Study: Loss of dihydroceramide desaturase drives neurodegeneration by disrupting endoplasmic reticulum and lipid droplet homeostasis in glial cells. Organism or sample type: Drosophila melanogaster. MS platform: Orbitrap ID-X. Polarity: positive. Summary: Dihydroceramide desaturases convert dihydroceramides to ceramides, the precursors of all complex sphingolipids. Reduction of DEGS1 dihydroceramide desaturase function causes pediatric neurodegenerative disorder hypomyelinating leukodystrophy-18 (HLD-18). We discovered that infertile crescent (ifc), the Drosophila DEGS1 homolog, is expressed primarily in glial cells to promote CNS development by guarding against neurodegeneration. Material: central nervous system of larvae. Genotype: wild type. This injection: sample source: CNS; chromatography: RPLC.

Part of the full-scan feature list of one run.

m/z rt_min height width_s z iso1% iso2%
686.476 13.57 1.2e6 6 1 42 9
698.499 13.73 6.1e5 5 1 46 11
740.546 13.73 4.7e5 5 1 50 13
785.515 13.73 2.0e6 7 1 26 5
806.494 13.73 5.8e5 7 1 46 -
784.512 13.75 4.3e6 7 - - -
492.478 13.79 3.3e5 7 1 34 6
633.497 13.80 8.0e6 7 1 39 8
780.554 13.80 3.3e6 7 1 49 13
655.479 13.80 9.6e5 7 1 37 7
704.522 13.85 6.0e6 7 1 42 10
712.491 13.85 3.8e6 6 1 41 10
734.473 13.86 3.5e5 7 1 44 11
517.392 13.90 9.3e5 6 1 33 4
562.450 13.90 7.2e5 6 1 31 6
604.497 13.90 6.1e5 6 1 35 8
618.513 13.90 3.9e5 6 1 35 7
826.544 13.97 5.1e5 7 1 47 13
724.515 13.98 4.3e5 6 1 53 13
766.562 13.98 3.7e5 5 1 57 13
752.520 14.12 1.4e6 8 1 44 11
730.538 14.13 2.4e7 8 1 44 12
734.497 14.16 5.7e5 7 1 54 11
648.487 14.16 2.3e6 5 1 39 2
603.429 14.16 1.4e6 6 1 34 7
690.534 14.16 9.2e5 6 1 46 10
704.549 14.16 5.0e5 5 1 41 10
625.411 14.16 4.4e5 5 - - -
554.442 14.18 5.1e5 6 1 31 4
738.507 14.19 2.5e6 6 1 45 12
776.232 14.27 8.6e5 5 1 73 53
203.085 14.28 1.4e6 2 1 18 -
203.081 14.28 7.9e5 2 - - -
804.264 14.28 4.0e5 6 1 68 59
662.476 14.29 2.2e6 6 1 41 16
852.559 14.29 3.8e6 6 1 47 14
568.457 14.29 1.7e6 6 1 35 7
835.533 14.29 1.0e6 6 1 47 14
880.591 14.29 6.5e5 6 1 51 17
575.503 14.30 9.0e5 6 1 40 8
857.515 14.30 8.9e5 6 1 53 14
760.512 14.39 4.3e6 5 1 45 11
782.494 14.39 7.1e5 5 1 43 12
812.624 14.39 4.3e5 5 1 53 17
954.499 14.47 4.5e5 5 1 45 -
756.553 14.47 4.8e7 6 1 47 12
778.535 14.47 2.2e6 5 1 45 12
800.591 14.49 6.8e5 5 1 38 16
814.607 14.49 6.6e5 6 1 47 12
688.491 14.52 7.4e6 10 1 41 9
878.575 14.52 4.0e6 6 1 49 15
861.548 14.52 8.8e5 6 1 50 15
601.519 14.52 8.0e5 6 1 40 10
883.530 14.52 7.3e5 7 1 49 20
710.473 14.52 5.9e5 10 1 46 -
906.606 14.52 5.7e5 6 1 58 16
737.604 14.52 3.8e5 7 1 44 -
459.387 14.60 5.7e5 4 1 22 5
576.450 14.61 3.8e5 2 - - -
718.538 14.63 3.8e5 8 - - -
531.431 14.64 4.8e5 2 - - -
576.451 14.67 1.2e6 8 - - -
588.465 14.67 6.3e5 7 - - -
769.602 14.67 3.3e5 5 - - -
570.367 14.69 4.8e5 9 - - -
768.598 14.70 9.5e5 5 - - -
590.481 14.70 7.8e5 8 1 33 -
646.544 14.70 7.1e5 5 1 32 -
531.408 14.70 2.2e8 6 1 34 6
576.465 14.70 7.3e7 8 1 36 6
1061.807 14.70 2.8e7 4 1 71 26
1083.789 14.70 1.2e7 6 1 65 28
553.390 14.70 1.1e7 9 1 33 5
1106.865 14.70 7.8e6 7 1 70 27
575.445 14.70 5.2e6 8 - - -
1078.834 14.70 4.5e6 4 1 69 28
589.461 14.70 2.5e6 7 1 36 7
1099.763 14.70 7.9e5 5 1 61 36
1316.928 14.70 6.2e5 4 1 93 45
345.209 14.70 4.5e5 7 1 32 -
759.563 14.70 4.3e5 7 - - -
618.512 14.71 5.0e7 8 1 39 7
632.528 14.71 4.1e7 7 1 39 7
786.528 14.71 1.1e7 6 1 45 11
757.557 14.71 8.2e6 7 - - -
604.497 14.71 7.8e6 8 1 38 7
569.364 14.71 1.5e6 9 - - -
809.513 14.71 3.9e5 6 - - -
808.510 14.75 8.1e5 6 - - -
575.503 14.76 3.6e5 5 1 43 -
764.543 14.77 8.0e5 6 1 48 16
601.519 14.79 5.3e5 6 1 42 9
878.575 14.80 2.0e6 6 1 55 14
861.548 14.80 4.2e5 6 1 55 19
564.429 14.82 6.5e6 5 1 33 5
569.385 14.82 1.3e6 6 1 37 4
782.569 14.82 1.5e7 12 1 49 12
592.460 14.82 1.0e7 5 1 35 6
659.512 14.82 6.9e6 5 1 39 8
634.507 14.82 9.4e5 4 1 39 9
547.403 14.82 6.5e5 5 1 33 8
681.494 14.82 5.3e5 6 1 41 -
648.523 14.82 4.5e5 5 1 41 7
641.502 14.82 4.3e5 5 1 41 -
585.359 14.82 3.5e5 5 1 33 7
714.507 14.84 1.6e7 6 1 43 11
744.554 14.84 7.6e5 12 1 45 10
591.440 14.84 4.5e5 5 1 27 -
736.489 14.87 1.3e6 6 1 43 11
758.471 14.87 3.7e5 7 - - -
804.551 14.94 5.7e5 13 1 50 15
786.528 15.00 2.5e6 7 1 45 13
808.510 15.00 4.2e5 6 1 51 12
724.572 15.00 1.5e6 6 1 48 12
794.614 15.01 3.7e5 6 1 47 13
392.331 15.03 4.3e5 6 1 33 5
758.470 15.11 6.7e5 8 - - -
714.506 15.11 3.4e7 6 1 45 11
736.488 15.11 2.8e6 7 1 43 11
706.538 15.11 2.7e6 6 1 44 10
1428.005 15.11 1.5e6 4 1 82 35
573.488 15.11 7.3e5 5 1 40 8
801.611 15.11 6.1e5 6 1 45 13
815.627 15.11 4.8e5 6 1 53 13
1449.986 15.11 4.3e5 5 1 90 42
912.452 15.11 3.9e5 8 1 41 13
654.530 15.12 4.3e5 5 1 50 -
770.569 15.15 6.7e5 7 1 47 12
768.577 15.26 6.1e5 5 1 53 11
726.530 15.27 8.4e5 5 1 49 11
698.499 15.28 5.3e5 6 1 44 12
742.528 15.29 1.4e6 7 - - -
762.504 15.29 1.4e6 7 1 47 11
784.486 15.29 3.5e5 11 1 50 16
740.522 15.31 1.2e7 6 1 45 -
732.553 15.33 6.6e7 6 1 45 11
754.535 15.33 3.7e6 7 1 45 10
776.591 15.33 1.2e6 6 1 47 -
1464.098 15.33 1.2e6 4 1 94 44
790.606 15.33 9.5e5 7 1 44 14
1472.067 15.33 5.3e5 5 1 97 44
770.509 15.33 3.4e5 6 1 54 -
854.575 15.33 6.5e5 7 1 48 -
750.587 15.33 5.3e5 6 1 49 18
680.546 15.37 2.1e6 5 1 42 10
708.577 15.37 6.6e5 5 1 51 14
930.499 15.37 4.8e5 8 1 44 16
839.513 15.37 4.2e5 7 - - -
732.592 15.37 4.1e5 2 1 44 -
632.528 15.43 4.2e5 5 1 40 -
590.481 15.44 6.3e5 5 1 38 7
683.510 15.44 2.0e6 6 1 39 9
545.423 15.44 7.0e5 5 1 36 5
1322.047 15.44 4.3e5 5 1 77 32
661.528 15.45 1.7e7 6 1 41 9
531.408 15.45 1.3e6 2 1 30 6
520.509 15.45 5.9e5 6 1 32 8
705.492 15.46 4.7e5 6 - - -
664.491 15.52 5.7e5 6 - - -
814.640 15.53 6.3e5 5 1 61 16
610.504 15.53 4.2e5 6 1 40 11
764.534 15.54 3.3e5 9 - - -
850.251 15.55 9.8e5 6 1 75 -
784.509 15.55 3.6e5 9 1 48 -
762.528 15.58 2.7e6 9 1 46 -
852.249 15.58 5.6e5 5 - - -
878.282 15.58 3.6e5 5 1 88 64
781.554 15.62 2.1e6 11 - - -
956.515 15.62 5.1e5 10 1 46 -
865.528 15.62 4.5e5 10 1 48 18
758.569 15.65 1.0e8 10 1 48 13
780.551 15.65 4.5e6 11 - - -
802.606 15.65 1.7e6 9 - - -
816.622 15.65 1.4e6 9 1 50 14
881.594 15.65 1.2e6 5 1 41 8
845.674 15.65 5.7e5 7 - - -
782.557 15.65 4.8e5 7 1 16 -
859.689 15.65 3.6e5 8 1 40 -
863.564 15.65 5.4e5 5 1 46 16
885.546 15.65 3.9e5 5 1 55 16
796.525 15.65 3.6e5 8 1 52 13
880.590 15.67 2.1e6 6 - - -
803.610 15.67 7.2e5 9 1 28 5
706.562 15.69 8.5e5 6 1 48 14
603.535 15.69 7.8e5 6 - - -
811.529 15.69 6.0e5 7 1 29 4
833.601 15.70 5.9e5 6 1 57 14
788.543 15.72 1.5e7 6 1 50 13
1210.811 15.72 1.9e6 4 1 80 37
810.525 15.72 1.1e6 7 - - -
1448.067 15.72 6.7e5 5 1 93 44
690.507 15.73 2.9e7 6 1 42 10
1238.842 15.73 2.7e6 5 1 83 35
549.488 15.73 8.4e5 6 1 38 7
1380.005 15.73 7.7e5 4 1 89 33
1478.041 15.73 6.8e5 5 1 95 42
1237.823 15.73 5.0e5 5 - - -
840.656 15.73 4.2e5 5 - - -
791.627 15.73 3.6e5 6 1 42 18
706.598 15.75 4.8e5 5 1 48 13
777.611 15.75 4.1e5 6 - - -
636.520 15.75 2.0e6 5 1 42 10
712.489 15.75 1.7e6 7 1 41 10
664.551 15.76 1.0e6 6 1 44 11
734.471 15.77 3.9e5 7 1 48 -
770.614 15.82 1.3e6 5 1 50 12
700.572 15.82 3.9e5 6 1 49 12
843.641 15.82 3.7e5 8 - - -
510.488 15.85 9.1e5 6 1 35 7
784.585 15.85 4.9e7 7 1 49 14
806.567 15.85 2.4e6 6 1 48 14
492.478 15.85 1.0e6 6 1 36 8
828.622 15.85 8.8e5 9 1 52 -
842.638 15.85 7.5e5 8 - - -
663.543 15.94 4.1e5 6 - - -
796.629 16.00 8.5e5 5 1 43 13
716.522 16.01 5.8e7 6 1 44 11
746.569 16.01 1.9e6 6 1 42 12
700.528 16.01 8.6e5 6 1 41 11
817.642 16.01 8.2e5 7 1 56 16
804.630 16.01 4.8e5 7 - - -
1432.036 16.04 3.3e6 5 1 88 43
575.503 16.04 1.3e6 6 1 44 9
1454.018 16.04 7.7e5 6 1 98 49
761.580 16.04 5.5e5 6 1 41 -
803.627 16.05 9.0e5 8 - - -
740.510 16.05 3.4e5 12 - - -
738.504 16.07 3.7e6 12 1 46 -
662.535 16.07 9.3e5 5 - - -
760.486 16.09 7.4e5 14 1 43 -
690.567 16.09 4.3e5 5 1 47 -
604.497 16.14 3.7e5 6 1 38 8
726.588 16.14 2.2e6 5 1 43 11
559.439 16.15 3.9e5 5 1 34 6
772.585 16.19 6.7e5 6 1 51 15
742.538 16.21 2.7e7 6 1 47 12
1484.067 16.21 8.6e5 5 1 88 45
829.642 16.21 5.3e5 6 1 51 -
601.519 16.21 4.4e5 6 1 47 11
662.572 16.21 3.5e5 6 1 43 11
764.520 16.22 2.8e6 7 1 47 12
592.493 16.22 1.0e6 6 1 43 -
620.525 16.22 9.1e5 6 1 45 11
786.502 16.22 7.3e5 8 1 51 12
843.658 16.22 4.5e5 6 1 49 16
709.526 16.32 3.3e5 6 1 41 9
687.543 16.32 1.6e6 6 1 43 10
752.603 16.32 1.3e6 5 1 50 13
534.501 16.34 3.6e5 34 1 35 7
704.522 16.36 7.0e5 7 1 43 10
829.643 16.45 3.5e5 6 - - -
742.538 16.46 1.9e7 6 1 47 12
734.569 16.46 2.5e6 6 1 45 11
765.523 16.46 1.1e6 7 1 26 6
601.519 16.46 3.4e5 5 1 39 11
786.502 16.47 6.8e5 8 1 46 12
1484.067 16.47 4.5e5 4 1 99 50
764.520 16.48 2.4e6 7 - - -
682.561 16.49 2.9e6 5 1 45 11
752.640 16.50 3.8e5 5 - - -
710.593 16.51 1.2e6 6 1 48 13
646.540 16.52 4.2e5 5 1 42 12
618.509 16.52 3.9e5 5 1 41 9
730.538 16.56 4.3e5 14 1 47 -
606.509 16.61 4.1e5 6 1 41 -
676.528 16.61 3.4e5 6 - - -
782.566 16.62 4.8e6 6 1 43 10
798.540 16.62 3.9e5 6 1 50 -
958.530 16.62 3.9e5 8 - - -
760.584 16.63 5.7e7 6 1 47 12
804.622 16.63 8.7e5 6 1 49 15
818.638 16.63 8.2e5 6 1 48 -
867.544 16.63 6.1e5 8 1 47 14
847.689 16.63 3.6e5 6 1 53 14
924.269 16.66 7.7e5 5 1 80 66
518.493 16.66 6.0e5 6 1 37 8
708.577 16.69 1.6e6 6 1 48 12
736.609 16.69 7.1e5 5 1 50 15
790.559 16.76 4.2e6 7 1 49 14
550.629 16.76 9.5e5 12 - - -
812.541 16.76 7.9e5 7 1 47 -
808.582 16.79 1.1e6 7 1 50 12
786.600 16.80 1.8e7 7 1 50 13
692.522 16.80 9.8e5 6 1 41 10
551.632 16.80 3.9e5 13 1 23 4
1194.817 16.83 2.3e6 5 1 81 34
1222.847 16.83 2.2e6 5 1 80 33
1221.828 16.83 6.7e5 6 - - -
1235.843 16.83 4.4e5 6 1 85 36
711.541 16.87 1.5e6 5 1 43 10
733.523 16.87 4.3e5 5 1 44 12
689.559 16.87 1.0e7 7 1 43 10
702.543 16.87 6.2e5 6 1 41 10
666.567 16.89 2.0e6 5 1 42 11
722.629 16.89 3.3e5 5 1 54 13
708.614 16.89 8.2e5 5 1 52 14
638.535 16.90 2.9e6 5 1 43 9
632.525 16.91 4.1e5 7 1 46 11
643.491 16.91 3.6e5 7 - - -
830.638 16.94 5.5e5 6 1 48 14
763.595 16.96 1.2e6 6 1 45 14
718.537 16.97 9.3e7 6 1 44 11
1436.067 16.97 7.6e6 5 1 82 43
740.520 16.97 4.3e6 9 1 43 -
577.519 16.97 2.4e6 6 1 43 -
805.642 16.97 1.6e6 6 1 43 15
1458.048 16.97 1.3e6 6 1 94 37
819.658 16.97 1.3e6 6 1 50 14
774.600 16.97 4.0e5 8 - - -
756.493 16.97 3.3e5 8 1 44 15
758.569 16.97 3.7e5 8 1 44 -
742.526 16.99 3.8e5 9 1 22 -
762.502 17.03 5.8e5 11 1 45 -
664.551 17.06 1.8e6 6 1 45 10
692.582 17.06 1.1e6 5 1 45 10
1462.082 17.07 5.5e5 5 1 83 40
734.629 17.07 5.1e5 5 1 54 11
798.645 17.07 3.6e5 5 1 50 -
832.661 17.11 3.9e5 6 - - -
744.553 17.12 3.8e7 7 1 46 12
1488.098 17.12 1.7e6 4 1 96 45
536.165 17.12 3.3e5 6 - - -
766.535 17.13 3.4e6 12 1 48 11
831.658 17.13 7.8e5 6 - - -
603.535 17.13 7.6e5 6 1 45 -
845.674 17.13 6.4e5 6 1 54 15
726.543 17.13 3.6e5 6 - - -
788.517 17.14 7.1e5 11 - - -
789.521 17.17 3.4e5 10 - - -
560.501 17.23 1.1e6 5 1 38 9
582.557 17.23 8.2e5 5 1 39 9
625.624 17.23 6.5e5 5 1 40 9
596.572 17.23 6.3e5 6 1 38 9
538.519 17.24 3.9e6 5 1 37 7
520.509 17.24 3.6e6 5 1 37 7
639.640 17.24 3.4e5 5 1 46 14
1472.103 17.28 1.1e6 4 1 99 49
728.558 17.29 3.2e7 5 1 46 12
1456.108 17.29 9.0e5 5 1 95 41
815.663 17.29 7.1e5 5 1 53 13
587.540 17.29 5.9e5 5 1 44 10
750.540 17.30 2.2e6 7 1 49 12
829.679 17.30 5.7e5 6 1 51 16
772.522 17.32 5.6e5 9 1 49 -
594.509 17.35 1.3e6 5 1 41 8
622.540 17.35 1.4e6 5 1 42 10
664.587 17.35 5.8e5 5 1 46 12
599.465 17.38 4.9e5 6 1 46 11
754.619 17.38 4.9e5 5 1 49 14
608.525 17.48 4.9e5 6 1 39 8
648.556 17.51 7.0e5 6 1 45 8
620.525 17.52 7.8e5 5 1 42 9
625.480 17.52 6.8e5 6 1 40 9
732.554 17.55 5.1e5 6 1 45 10
1025.299 17.57 4.3e5 6 1 87 79
998.288 17.57 5.0e5 6 1 92 77
624.640 17.65 1.1e6 13 1 44 -
537.535 17.65 1.0e6 14 1 37 7
638.656 17.65 8.3e5 13 1 44 10
582.593 17.65 5.1e5 16 1 39 8
770.569 17.65 3.4e5 6 1 51 14
608.525 17.67 3.7e5 6 1 43 9
710.593 17.73 5.4e5 6 1 47 14
560.471 17.77 6.0e5 6 - - -
790.623 17.78 3.6e5 7 - - -
788.616 17.80 2.7e6 7 1 49 -
634.540 17.81 7.1e5 10 - - -
639.496 17.81 3.3e5 5 1 46 10
704.559 17.82 7.8e6 7 1 44 11
726.541 17.82 1.3e6 7 1 43 8
748.523 17.82 4.8e5 7 1 47 9
728.559 17.90 3.4e5 6 - - -
720.554 17.95 5.4e5 6 1 45 10
774.538 18.01 6.4e5 5 1 55 -
752.556 18.03 2.1e6 6 1 42 11
817.679 18.04 4.6e5 6 1 51 15
1460.140 18.04 4.3e5 4 1 81 37
730.574 18.05 1.9e7 6 1 46 12
831.694 18.05 3.9e5 6 1 57 -
1476.134 18.07 7.8e5 5 1 92 50
791.627 18.08 3.9e5 6 - - -
746.569 18.10 2.9e7 6 1 47 12
1492.129 18.10 9.0e5 4 1 90 42
717.590 18.10 7.7e5 5 1 46 12
605.550 18.10 6.3e5 6 1 42 12
833.674 18.10 5.8e5 6 1 61 16
847.689 18.10 5.5e5 6 1 55 14
768.551 18.10 2.7e6 7 1 49 12
666.567 18.10 5.7e5 5 1 44 15
694.598 18.12 3.5e5 6 - - -
790.533 18.13 6.8e5 8 1 46 13
721.507 18.30 1.3e6 7 1 45 -
706.496 18.33 7.3e5 6 - - -
680.480 18.34 7.6e6 6 1 43 11
1413.004 18.34 2.8e6 6 1 100 49
685.436 18.34 2.2e6 6 1 50 12
1427.019 18.34 1.6e6 5 1 100 45
750.558 18.34 3.1e7 7 1 53 14
764.574 18.34 3.1e7 7 1 54 15
708.511 18.34 1.7e7 6 1 48 12
